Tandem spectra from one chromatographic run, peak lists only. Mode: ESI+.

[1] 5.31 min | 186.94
strong (>30%): 136.22 164.18 167.27 168.23 169.34
medium (5-30%): 115.39 122.38 127.53 127.89 139.34 142.22 143.29 145.38 146.27 147.54 154.14 155.27 159.23

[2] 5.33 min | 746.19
strong (>30%): 268.93 301.12 431.04 447.11 450.26 505.11 506.10 509.26 538.76 648.51 663.66 677.58 682.51 683.88 713.76 726.63 727.72
medium (5-30%): 714.26

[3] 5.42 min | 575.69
strong (>30%): 339.20 354.97 493.21 495.27 509.29 533.26
medium (5-30%): 355.88 409.16 423.32 479.89 494.20 514.30 536.01 539.12 539.60 540.57 541.93 558.28

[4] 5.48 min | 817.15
strong (>30%): 355.10
medium (5-30%): 269.03 286.88 299.04 300.98 355.27 356.04 356.45 357.04 429.05 430.11 468.51 503.08 699.59 699.86 764.38 771.31 793.51

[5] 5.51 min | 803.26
strong (>30%): 368.76 506.13 544.51 568.63 580.13 639.26 652.63 668.61 685.63 690.60 732.01 748.13 757.76 767.74 783.51 784.43 784.88 793.38

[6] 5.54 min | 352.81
strong (>30%): 329.33
medium (5-30%): 329.56 330.39 331.17
weak (<5%): 127.63 167.26 217.23 259.27 307.22 309.37 320.63 331.91 333.25 334.12 335.13 336.08 337.13 346.76

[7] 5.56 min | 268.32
strong (>30%): 136.37
medium (5-30%): 135.55 136.65 137.44 163.33 211.39 226.98 228.20 229.04 231.02 233.24 234.51 249.11 250.06 251.36 252.23 253.19 257.77

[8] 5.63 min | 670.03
strong (>30%): 429.07 430.06 550.60 554.51 634.64 641.53
medium (5-30%): 355.23 356.15 356.96 360.00 431.27 448.13 502.63 548.52 552.61 610.46 649.40 660.26

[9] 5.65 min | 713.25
strong (>30%): 380.13 449.86 594.24 596.31 598.52 609.01 631.51 653.42 659.76 667.38 675.70 676.83 677.64 678.61 678.91 687.63 703.13
medium (5-30%): 703.76

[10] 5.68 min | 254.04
strong (>30%): 219.33 235.21 237.19 237.39
medium (5-30%): 110.42 169.37 193.05 196.99 197.27 199.19 209.21 211.29 212.01 214.13 217.28 218.14 230.01 236.08

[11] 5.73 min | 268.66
strong (>30%): 136.38 231.14
medium (5-30%): 119.51 136.67 137.30 210.24 211.25 227.07 229.17 231.88 233.19 246.04 249.16 249.51 250.18 251.30 252.01 259.22

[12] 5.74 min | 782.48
strong (>30%): 662.56 664.54 666.57 722.51
medium (5-30%): 432.68 484.88 546.60 548.55 549.76 550.62 604.51 608.51 664.77 668.44 726.43 728.48 746.45 763.43

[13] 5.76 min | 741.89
strong (>30%): 299.06 415.06 429.10 430.03 503.09 606.53 608.57 719.13
medium (5-30%): 267.23 281.11 283.15 299.25 300.16 324.97 359.16 624.55 703.88 704.70

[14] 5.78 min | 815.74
strong (>30%): 355.08
medium (5-30%): 268.94 287.01 299.02 307.38 356.11 357.10 502.95 680.68 728.51 730.63 743.01 758.63 762.63 777.76 778.71 779.74 798.26

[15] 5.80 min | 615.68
strong (>30%): 412.13 480.67 488.62 495.80 496.77 497.42 497.89 543.01 551.38 558.51 578.22 578.85 579.99 581.63 585.63 598.13 602.13 608.88

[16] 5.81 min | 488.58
strong (>30%): 256.87 370.70 372.76 374.79 401.07 402.13 417.88 441.11 451.80 453.47 454.03 470.29 470.87 472.20 478.63
medium (5-30%): 318.88 452.42 473.11

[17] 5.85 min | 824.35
strong (>30%): 395.01 506.38 571.51 604.43 688.60 708.54 735.39 737.88 745.58 764.51 768.26 784.76 785.38 786.58 789.84 798.01 805.51 814.51

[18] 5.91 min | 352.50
strong (>30%): 329.32
medium (5-30%): 304.01 329.58 330.34 330.69 335.15
weak (<5%): 191.17 217.22 219.11 307.05 316.11 325.01 327.33 333.20 334.09 336.05 340.13 345.38

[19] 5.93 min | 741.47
strong (>30%): 299.08 429.09 503.08 606.58
medium (5-30%): 280.95 340.98 359.05 360.00 492.63 494.38 504.10 608.47 614.26 621.63 624.51 626.60 681.87 711.76

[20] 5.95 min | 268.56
strong (>30%): 136.42 231.05
medium (5-30%): 123.69 136.68 157.34 181.28 210.21 211.27 225.91 227.07 229.07 232.12 233.17 249.37 251.28 252.17 253.10 258.76

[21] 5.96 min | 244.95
strong (>30%): 113.48 205.26 207.28 225.26 226.17 226.86 227.24 228.31 229.35
medium (5-30%): 181.25 186.70 188.26 193.14 203.05 214.30 217.26 217.76 222.63

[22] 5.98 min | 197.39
strong (>30%): 155.34 158.12 169.38 173.13 177.94 179.17 180.26
medium (5-30%): 123.43 125.75 127.63 141.12 157.01 159.33 163.38 170.25 178.26 181.26 182.36

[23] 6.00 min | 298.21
strong (>30%): 136.35 261.10 279.24 281.19
medium (5-30%): 136.84 238.95 239.35 243.26 252.09 255.85 257.27 257.97 269.04 271.00 274.51 278.65 280.19 282.75

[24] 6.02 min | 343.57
strong (>30%): 307.19
medium (5-30%): 307.42 308.20 326.11 327.40
weak (<5%): 210.23 213.09 228.94 261.09 278.15 303.92 306.18 308.99 324.25 325.21 334.23 335.76

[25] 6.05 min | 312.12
strong (>30%): 145.28 183.16 223.30 226.01 226.88 248.80 249.22 253.26 254.25 273.13 275.14 276.01 291.07 293.11 293.38 294.11 295.11 296.09

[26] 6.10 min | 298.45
strong (>30%): 136.39 279.29
medium (5-30%): 136.74 137.44 152.43 163.39 182.20 193.12 238.05 255.17 261.28 263.15 271.76 273.84 276.81 280.30 281.10 282.17

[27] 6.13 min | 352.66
strong (>30%): 329.35 330.37
medium (5-30%): 316.14 318.03 329.53 331.35 334.26
weak (<5%): 203.16 217.15 290.15 306.11 315.10 321.77 333.10 335.23 335.39 336.87 344.19

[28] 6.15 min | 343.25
strong (>30%): 307.17
medium (5-30%): 307.41 308.19 325.14 326.13
weak (<5%): 191.38 227.22 271.13 274.09 284.21 302.98 303.89 306.11 308.46 315.63 323.79

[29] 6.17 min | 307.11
strong (>30%): 101.38 173.35 191.09 248.01 249.01 261.24 262.11 276.06 278.14 288.08 288.72 289.20 290.08 296.26 297.13 297.63 300.88
medium (5-30%): 267.96

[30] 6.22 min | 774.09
strong (>30%): 363.01 374.63 490.38 647.76 658.51 660.56 665.88 683.38 701.75 711.38 718.48 722.36 736.92 737.38 738.30 744.88 757.91 761.88

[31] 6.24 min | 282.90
strong (>30%): 136.42 152.44 193.38 236.91 241.95 247.23 253.63 264.09 265.26 266.25 267.06
medium (5-30%): 157.38 225.26 227.30 241.06 248.14 263.25 273.26

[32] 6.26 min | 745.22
strong (>30%): 299.07 301.02 429.13 432.13 503.05 504.03 504.99 521.25 611.70 628.61 660.54 661.57 708.43 709.63 710.66 711.26 719.86 735.38

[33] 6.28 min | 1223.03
strong (>30%): 1040.08 1222.86 1223.14
medium (5-30%): 878.07
weak (<5%): 696.04 715.96 1040.30 1041.10

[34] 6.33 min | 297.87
strong (>30%): 136.42 164.41 257.36 278.18 279.31 280.20 281.17 290.76
medium (5-30%): 125.50 152.33 163.18 208.01 237.13 241.32 254.38 258.09 260.24 288.63

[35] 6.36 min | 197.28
strong (>30%): 127.13 155.21 160.21 169.34 179.38 180.17 181.20
medium (5-30%): 111.88 125.49 129.69 141.25 153.38 156.26 161.58 163.34 170.37 178.34 182.24

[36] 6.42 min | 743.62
strong (>30%): 299.10 428.99 430.07 503.08 504.04 677.38
medium (5-30%): 269.08 300.07 359.05 360.02 480.13 509.76 614.76 616.46 628.56 662.13 688.51 725.01

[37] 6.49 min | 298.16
strong (>30%): 136.38 136.68 279.25 281.08
medium (5-30%): 137.41 227.38 232.63 239.50 251.27 254.03 256.19 257.24 261.16 262.26 273.92 276.32 280.20 283.04

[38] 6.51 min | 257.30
strong (>30%): 212.01 215.20 228.25 229.26 234.24 237.39 238.07 239.20 240.21 241.19
medium (5-30%): 145.51 157.32 195.16 196.78 231.27 231.88 235.13 238.62

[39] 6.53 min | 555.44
strong (>30%): 425.13 517.95 547.13
medium (5-30%): 395.25 407.13 426.17 427.26 439.15 451.01 492.76 510.06 518.72 520.95 535.69 538.51 539.05 539.48 540.38

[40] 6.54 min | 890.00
strong (>30%): 271.01 325.04 355.08 429.10 429.92 708.13 772.64 851.63 852.62 853.67 854.53
medium (5-30%): 299.06 356.29 359.04 708.63 733.38 800.63 821.63

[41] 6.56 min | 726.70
strong (>30%): 324.01 430.17 433.13 486.13 503.16 591.57 592.46 594.47 607.68 608.48 609.63 614.88 653.26 655.01 662.40 670.44 689.04 701.51

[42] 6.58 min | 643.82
strong (>30%): 508.65 527.84 545.81 559.63 605.70 606.88 607.82 608.63 625.13 626.97
medium (5-30%): 321.13 490.63 554.63 555.25 584.38 606.14 609.23 624.74

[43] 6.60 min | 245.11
strong (>30%): 183.42 187.23 199.22 216.27 217.32 226.11 227.08 228.05 228.32 229.16 230.01 232.63
medium (5-30%): 204.22 209.30 221.09 222.10 226.46 227.44

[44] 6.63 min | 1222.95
strong (>30%): 1040.09 1222.86
medium (5-30%): 878.09 1040.33 1041.15 1223.16
weak (<5%): 716.06 879.05

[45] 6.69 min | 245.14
strong (>30%): 181.28 203.03 217.27 226.32 227.19 229.02
medium (5-30%): 173.26 175.34 177.51 187.56 191.18 199.43 200.20 205.26 218.13 227.80 228.26 235.19

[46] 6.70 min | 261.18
strong (>30%): 198.99 202.38 207.51 217.18 219.15 225.20 233.07 234.26 237.13 238.76 242.18 243.18 244.20 245.04 251.03 253.76
medium (5-30%): 216.13 224.07

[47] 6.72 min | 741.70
strong (>30%): 299.10 429.12 503.11
medium (5-30%): 283.05 300.08 346.00 359.10 429.29 504.02 511.26 555.76 609.50 676.63 703.82 704.47 706.68 719.26 730.76

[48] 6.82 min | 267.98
strong (>30%): 136.37
medium (5-30%): 136.64 167.38 208.17 227.10 229.15 231.07 232.18 233.47 235.01 244.76 246.90 248.23 249.10 249.44 250.18 251.27 252.02

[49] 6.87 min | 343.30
strong (>30%): 307.22
medium (5-30%): 307.44 308.21 323.90 326.15 333.02
weak (<5%): 210.17 213.02 228.17 261.17 262.16 280.01 289.23 303.72 312.07 321.13 324.78 325.21

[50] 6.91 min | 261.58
strong (>30%): 136.45 221.00 243.15 244.05
medium (5-30%): 176.26 201.11 201.63 217.15 219.96 225.14 226.13 230.95 233.17 238.09 240.06 242.27 245.05 245.62

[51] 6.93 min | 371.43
strong (>30%): 222.13 254.82 256.95 283.07 295.26 335.03 337.05 338.01 352.22 353.05 355.17 356.12
medium (5-30%): 238.29 306.76 327.08 328.25 354.13 366.01

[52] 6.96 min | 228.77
strong (>30%): 181.30 186.67 187.17 199.36 209.24 210.17 211.23
medium (5-30%): 140.24 169.34 183.50 185.17 188.07 189.18 190.08 193.16 200.24 206.19 211.41

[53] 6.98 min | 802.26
strong (>30%): 448.13 471.63 503.13 550.63 575.63 650.26 663.63 666.40 667.70 668.83 687.76 734.76 752.38 764.67 765.73 767.59 768.58 783.25

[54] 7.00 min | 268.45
strong (>30%): 136.38
medium (5-30%): 111.55 136.66 137.45 162.63 195.21 211.19 226.07 227.10 229.07 231.12 233.20 234.47 237.13 249.14 251.40 252.24 253.21

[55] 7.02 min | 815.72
strong (>30%): 355.10
medium (5-30%): 269.09 285.12 298.98 356.07 357.06 429.08 445.13 501.13 656.13 698.51 733.06 737.63 777.56 797.28 800.13 807.38 808.26

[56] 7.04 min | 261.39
strong (>30%): 136.47 226.12 233.22 237.03 243.19 245.14
medium (5-30%): 187.44 199.09 216.25 217.25 218.98 222.65 224.13 232.54 234.24 242.23 244.18 251.63

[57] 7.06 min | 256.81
strong (>30%): 197.32 219.23 237.29 238.23 239.14 240.10
medium (5-30%): 116.92 125.51 137.38 159.46 181.12 194.37 195.13 198.97 215.10 221.15 222.22 237.56

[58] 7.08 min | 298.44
strong (>30%): 136.44 258.03 269.27 279.26 280.24 281.12 281.41 282.77 283.37 289.63
medium (5-30%): 136.63 257.13 259.13 261.27 261.96 267.04 282.18 292.51

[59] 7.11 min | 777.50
strong (>30%): 446.76 579.38 597.89 600.51 614.39 630.26 635.51 642.54 662.58 680.01 709.32 716.38 724.44 729.88 740.96 747.15 752.26 767.76

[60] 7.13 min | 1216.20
strong (>30%): 934.51 954.26 1046.13 1053.14 1064.26 1082.13 1096.22 1178.13
medium (5-30%): 896.52 939.76 1006.38 1059.63 1067.38 1099.38 1109.50 1137.25 1147.50 1177.13

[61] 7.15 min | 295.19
strong (>30%): 164.46 252.83 276.17 277.15 279.09
medium (5-30%): 227.13 232.02 240.76 252.15 253.81 258.12 263.21 271.68 272.84 273.22 276.41 278.16 280.01

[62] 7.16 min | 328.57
strong (>30%): 286.98 289.00 310.13 311.16
medium (5-30%): 166.35 173.29 251.17 271.18 282.13 286.13 289.98 291.01 293.18 293.95 309.17 311.42 313.37 316.16

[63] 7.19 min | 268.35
strong (>30%): 136.45 231.11 249.21
medium (5-30%): 136.67 157.57 211.21 226.05 229.07 232.03 233.18 245.06 246.97 250.11 251.11 251.28 252.29 258.30 260.13

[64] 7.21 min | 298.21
strong (>30%): 136.40 262.99 279.23 281.18 291.13
medium (5-30%): 152.26 191.30 239.33 240.25 249.13 257.07 258.18 275.98 280.15 282.21 284.63 287.68 290.57

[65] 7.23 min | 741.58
strong (>30%): 299.08 429.09 503.09
medium (5-30%): 266.91 283.06 300.14 306.08 359.00 408.00 608.13 680.13 701.81 703.54 704.80 707.31 710.44 714.26 732.80

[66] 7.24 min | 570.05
strong (>30%): 434.60 532.90 533.89 534.97 550.81 551.28 553.22
medium (5-30%): 206.25 344.38 396.01 452.14 498.63 517.13 525.32 530.88 533.25 552.26 562.13

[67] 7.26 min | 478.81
strong (>30%): 210.19 268.98 299.26 343.16 351.06 362.79 374.82 402.76 405.01 411.13 420.22 440.88 441.63 442.43 444.99 459.58 460.08 461.96

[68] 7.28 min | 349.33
strong (>30%): 217.15 219.19 303.86 305.91 307.21 317.13 332.15
medium (5-30%): 237.00 283.13 290.10 320.95 325.84 326.50 330.18 331.13 333.12 336.26 337.88

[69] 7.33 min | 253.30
strong (>30%): 219.34 235.32 236.99 237.32
medium (5-30%): 127.56 154.42 182.07 192.02 195.34 206.18 217.02 229.22 231.13 234.14 235.12 236.18 243.84 247.13

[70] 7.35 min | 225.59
strong (>30%): 193.25 207.22 209.10
medium (5-30%): 148.18 165.35 177.97 181.09 182.38 183.09 184.23 188.24 189.13 191.31 201.09 206.20 218.26 219.38 220.01

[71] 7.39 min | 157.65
strong (>30%): 114.72 116.44 121.41 128.46 135.26 138.40 139.45 140.54 141.22 141.52 142.28 145.38
medium (5-30%): 100.50 105.88 115.33 129.77 132.38
weak (<5%): 140.00

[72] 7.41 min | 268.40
strong (>30%): 136.37
medium (5-30%): 136.80 137.41 139.46 151.46 157.34 211.32 224.34 225.14 231.03 233.34 245.01 249.15 249.43 250.13 251.26 252.16 253.13

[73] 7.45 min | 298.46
strong (>30%): 136.36 261.21 279.25 280.03
medium (5-30%): 137.40 255.13 256.17 257.31 257.76 258.30 263.22 267.51 279.41 281.11 281.40 282.08 286.51 290.39

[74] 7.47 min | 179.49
strong (>30%): 137.45 137.71 138.54
medium (5-30%): 120.66 123.53 133.50 139.18 142.26 145.20 147.01 150.49 155.38 160.32 161.39 161.89 162.50 164.13
weak (<5%): 160.98

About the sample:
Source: Actinobacteria
Instrument: amaZon ETD
Preparation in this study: 1 L cultures in IPS-2 medium extracted with EtOAc or BuOH; 100 ug analysed by LC-MS/MS on amaZon ETD ion trap.
This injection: method: amaZon ETD ion trap; medium: IPS-2; strain: CNX657; extract: butanol
Data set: actinomycete CNQ796, CNQ027, CNP993, CNP994, CNT335, CNX449, CNX657 extracts
Tags: actinobacteria
